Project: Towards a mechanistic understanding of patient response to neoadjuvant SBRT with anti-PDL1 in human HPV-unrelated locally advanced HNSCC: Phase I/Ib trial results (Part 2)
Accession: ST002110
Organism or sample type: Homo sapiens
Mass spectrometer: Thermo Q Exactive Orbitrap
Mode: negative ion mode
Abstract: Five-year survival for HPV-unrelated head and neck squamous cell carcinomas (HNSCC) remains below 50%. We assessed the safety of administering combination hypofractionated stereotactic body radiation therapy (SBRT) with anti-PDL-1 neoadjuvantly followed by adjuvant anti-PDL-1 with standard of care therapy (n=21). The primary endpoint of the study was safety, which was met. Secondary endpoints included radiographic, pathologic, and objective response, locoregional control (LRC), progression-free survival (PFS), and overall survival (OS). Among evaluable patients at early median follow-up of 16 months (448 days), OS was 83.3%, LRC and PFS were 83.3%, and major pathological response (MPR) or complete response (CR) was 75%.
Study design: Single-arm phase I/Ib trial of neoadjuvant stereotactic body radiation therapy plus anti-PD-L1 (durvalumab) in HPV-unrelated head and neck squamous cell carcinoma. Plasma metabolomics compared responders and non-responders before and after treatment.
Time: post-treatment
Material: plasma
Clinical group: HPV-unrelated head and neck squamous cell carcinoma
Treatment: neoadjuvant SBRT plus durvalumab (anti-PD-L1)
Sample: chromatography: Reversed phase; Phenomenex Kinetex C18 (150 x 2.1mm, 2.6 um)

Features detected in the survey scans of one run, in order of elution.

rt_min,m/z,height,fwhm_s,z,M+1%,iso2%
2.48,175.037,1.6e4,3,-,-,-
2.48,828.575,1.5e4,8,-,-,-
2.50,173.070,2.2e4,3,-,-,-
2.50,278.079,2.1e4,4,-,-,-
2.50,180.018,2.0e4,2,-,-,-
2.50,172.014,1.6e4,3,-,-,-
2.50,173.029,1.6e4,7,-,-,-
2.50,139.014,1.6e4,4,-,-,-
2.50,187.098,1.6e4,8,-,-,-
2.51,150.049,1.3e4,9,-,-,-
2.52,213.185,1.9e5,2,-,-,-
2.53,166.025,1.6e4,5,-,-,-
2.53,100.022,1.6e4,4,-,-,-
2.53,139.050,1.3e4,3,-,-,-
2.54,443.242,1.4e4,2,-,-,-
2.56,154.027,7.2e4,5,-,-,-
2.56,172.070,2.2e4,20,-,-,-
2.56,203.068,1.6e4,17,-,-,-
2.56,186.053,1.2e4,4,-,-,-
2.57,476.278,3.2e4,5,-,-,-
2.57,136.890,2.2e4,3,-,-,-
2.57,110.043,1.6e4,6,-,-,-
2.57,115.050,1.5e4,19,-,-,-
2.57,826.560,1.3e4,4,-,-,-
2.58,239.201,8.4e4,2,-,-,-
2.58,121.028,3.5e4,6,-,-,-
2.58,215.104,1.7e4,5,-,-,-
2.58,449.295,1.6e4,7,-,-,-
2.58,256.236,1.5e4,3,-,-,-
2.58,131.060,1.4e4,2,-,-,-
2.58,176.093,1.2e4,3,-,-,-
2.60,885.550,9.3e4,14,1,52,-
2.60,111.055,1.5e4,4,-,-,-
2.60,253.809,1.4e4,5,-,-,-
2.60,133.003,1.4e4,11,-,-,-
2.60,193.072,1.4e4,5,-,-,-
2.60,864.576,1.3e4,5,-,-,-
2.60,203.093,1.3e4,4,-,-,-
2.61,188.033,1.5e4,8,-,-,-
2.62,198.029,1.4e4,11,-,-,-
2.62,236.057,1.4e4,7,-,-,-
2.62,143.018,1.4e4,8,-,-,-
2.63,762.585,1.4e4,8,-,-,-
2.63,174.005,1.3e4,5,-,-,-
2.63,154.027,9.0e4,15,-,-,-
2.63,195.054,2.2e4,7,-,-,-
2.63,127.016,2.1e4,2,-,-,-
2.63,232.037,1.9e4,5,-,-,-
2.63,211.049,1.8e4,4,-,-,-
2.63,247.074,1.8e4,13,-,-,-
2.63,184.038,1.7e4,6,-,-,-
2.63,196.038,1.7e4,8,-,-,-
2.63,193.039,1.7e4,3,-,-,-
2.63,168.019,1.6e4,4,-,-,-
2.63,235.037,1.6e4,12,-,-,-
2.63,117.032,1.6e4,2,-,-,-
2.63,169.034,1.6e4,5,-,-,-
2.63,209.046,1.5e4,4,-,-,-
2.63,188.046,1.3e4,6,-,-,-
2.63,253.048,1.3e4,2,-,-,-
2.63,197.065,1.2e4,3,-,-,-
2.63,178.036,1.1e4,3,-,-,-
2.65,255.064,1.4e4,10,-,-,-
2.65,228.064,1.4e4,3,-,-,-
2.66,127.016,1.4e4,2,-,-,-
2.66,278.080,1.3e4,5,-,-,-
2.67,114.008,5.0e4,3,-,-,-
2.67,162.017,2.0e4,13,-,-,-
2.67,185.010,1.7e4,5,-,-,-
2.67,164.057,1.5e4,16,-,-,-
2.67,173.070,1.5e4,5,-,-,-
2.67,122.054,1.5e4,7,-,-,-
2.67,166.025,1.4e4,4,-,-,-
2.67,125.054,1.3e4,7,-,-,-
2.69,329.249,7.8e4,2,-,-,-
2.69,279.111,1.7e4,6,-,-,-
2.69,377.290,1.6e4,6,-,-,-
2.70,110.043,1.2e4,4,-,-,-
2.71,583.513,3.7e4,3,-,-,-
2.71,141.029,1.8e4,6,-,-,-
2.71,349.205,1.6e4,3,-,-,-
2.71,277.095,1.5e4,5,-,-,-
2.71,175.098,1.4e4,4,-,-,-
2.71,230.068,1.2e4,2,-,-,-
2.71,198.065,1.1e4,3,-,-,-
2.73,804.576,4.1e4,11,-,-,-
2.73,843.593,1.4e4,5,-,-,-
2.73,854.592,1.1e4,3,-,-,-
2.74,256.236,1.1e4,6,-,-,-
2.75,114.008,5.0e4,3,-,-,-
2.75,802.561,4.9e4,11,-,-,-
2.75,868.607,2.8e4,25,-,-,-
2.75,191.093,2.3e4,8,-,-,-
2.75,805.580,1.7e4,9,-,-,-
2.75,861.550,1.7e4,6,-,-,-
2.75,174.049,1.7e4,3,-,-,-
2.75,139.050,1.6e4,11,-,-,-
2.75,170.071,1.6e4,11,-,-,-
2.75,215.104,1.6e4,8,-,-,-
2.75,214.109,1.5e4,8,-,-,-
2.75,199.081,1.5e4,3,-,-,-
2.75,792.531,1.5e4,3,-,-,-
2.75,509.362,1.4e4,8,-,-,-
2.75,278.116,1.4e4,3,-,-,-
2.75,828.575,1.4e4,7,-,-,-
2.75,176.093,1.3e4,10,-,-,-
2.75,232.037,1.3e4,3,-,-,-
2.75,203.093,1.3e4,5,-,-,-
2.75,158.911,1.2e4,5,-,-,-
2.76,265.148,1.5e4,5,-,-,-
2.76,325.184,1.4e4,3,-,-,-
2.76,366.268,1.4e4,8,-,-,-
2.76,449.294,1.4e4,8,-,-,-
2.77,121.028,2.7e4,6,-,-,-
2.78,609.528,1.3e5,2,1,49,-
2.78,375.221,8.4e4,2,-,-,-
2.78,134.893,7.0e4,5,-,-,-
2.78,325.238,6.4e4,2,-,-,-
2.78,315.209,3.6e4,2,-,-,-
2.78,136.890,2.1e4,10,-,-,-
2.78,213.041,1.5e4,2,-,-,-
2.78,111.055,1.2e4,3,-,-,-
2.78,178.049,1.2e4,3,-,-,-
2.78,329.248,8.6e4,2,-,-,-
2.78,445.332,6.9e4,2,1,35,-
2.78,249.064,1.2e4,2,-,-,-
2.80,827.563,1.1e4,8,-,-,-
2.80,122.022,1.0e4,4,-,-,-
2.81,866.591,2.4e4,21,-,-,-
2.81,747.566,1.6e4,18,-,-,-
2.81,187.098,1.5e4,8,-,-,-
2.81,284.267,1.4e4,9,-,-,-
2.81,762.585,1.3e4,3,-,-,-
2.82,178.036,1.3e4,3,-,-,-
2.82,127.014,1.3e4,3,-,-,-
2.82,149.054,1.1e4,4,-,-,-
2.85,114.008,5.8e4,5,-,-,-
2.85,127.016,1.5e4,4,-,-,-
2.85,198.029,1.5e4,8,-,-,-
2.86,305.248,9.2e4,2,-,-,-
2.87,278.079,1.7e4,5,-,-,-
2.87,168.019,1.5e4,6,-,-,-
2.87,174.053,1.5e4,14,-,-,-
2.87,232.037,1.5e4,7,-,-,-
2.87,228.064,1.4e4,11,-,-,-
2.88,92.013,1.9e4,14,-,-,-
2.88,226.060,1.5e4,4,-,-,-
2.89,212.021,1.3e4,4,-,-,-
2.90,104.000,1.5e4,5,-,-,-
2.90,198.061,1.3e4,5,-,-,-
2.90,127.016,2.1e4,3,-,-,-
2.90,109.027,1.6e4,18,-,-,-
2.90,185.010,1.5e4,14,-,-,-
2.91,267.233,1.8e5,2,1,21,-
2.91,186.053,1.4e4,5,-,-,-
2.92,178.049,1.6e4,5,-,-,-
2.92,162.053,1.4e4,8,-,-,-
2.92,278.116,2.1e4,5,-,-,-
2.92,255.063,1.8e4,7,-,-,-
2.92,449.294,1.7e4,3,-,-,-
2.92,198.065,1.6e4,4,-,-,-
2.92,173.070,1.6e4,3,-,-,-
2.92,193.039,1.5e4,10,-,-,-
2.92,238.073,1.4e4,5,-,-,-
2.92,211.049,1.4e4,6,-,-,-
2.92,277.095,1.4e4,6,-,-,-
2.93,247.073,1.7e4,5,-,-,-
2.94,209.046,1.7e4,4,-,-,-
2.96,179.023,1.8e4,17,-,-,-
2.96,104.000,2.4e4,6,-,-,-
2.96,115.050,2.2e4,10,-,-,-
2.96,91.005,1.7e4,6,-,-,-
2.96,178.036,1.6e4,5,-,-,-
2.97,331.264,1.6e5,2,-,-,-
2.97,840.576,5.8e4,22,-,-,-
2.97,155.001,3.0e4,31,-,-,-
2.97,826.560,2.7e4,12,-,-,-
2.97,253.048,1.6e4,4,-,-,-
2.97,87.007,1.6e4,6,-,-,-
2.98,157.027,2.3e4,11,-,-,-
2.98,152.009,2.2e4,7,-,-,-
2.98,182.034,2.1e4,12,-,-,-
2.98,92.013,2.0e4,9,-,-,-
2.98,197.065,2.0e4,8,-,-,-
2.98,188.033,2.0e4,12,-,-,-
2.98,214.109,2.0e4,9,-,-,-
2.98,109.027,2.0e4,8,-,-,-
2.98,226.060,1.9e4,6,-,-,-
2.98,213.041,1.9e4,11,-,-,-
2.98,194.021,1.8e4,5,-,-,-
2.98,136.998,1.8e4,2,-,-,-
2.98,127.015,1.8e4,5,-,-,-
2.98,110.043,1.8e4,8,-,-,-
2.98,168.056,1.7e4,4,-,-,-
2.98,166.025,2.1e4,7,-,-,-
2.98,100.022,1.7e4,4,-,-,-
2.99,139.050,1.5e4,4,-,-,-
3.02,284.267,2.0e4,4,-,-,-
3.03,122.022,2.0e4,12,-,-,-
3.04,841.579,2.9e4,13,-,-,-
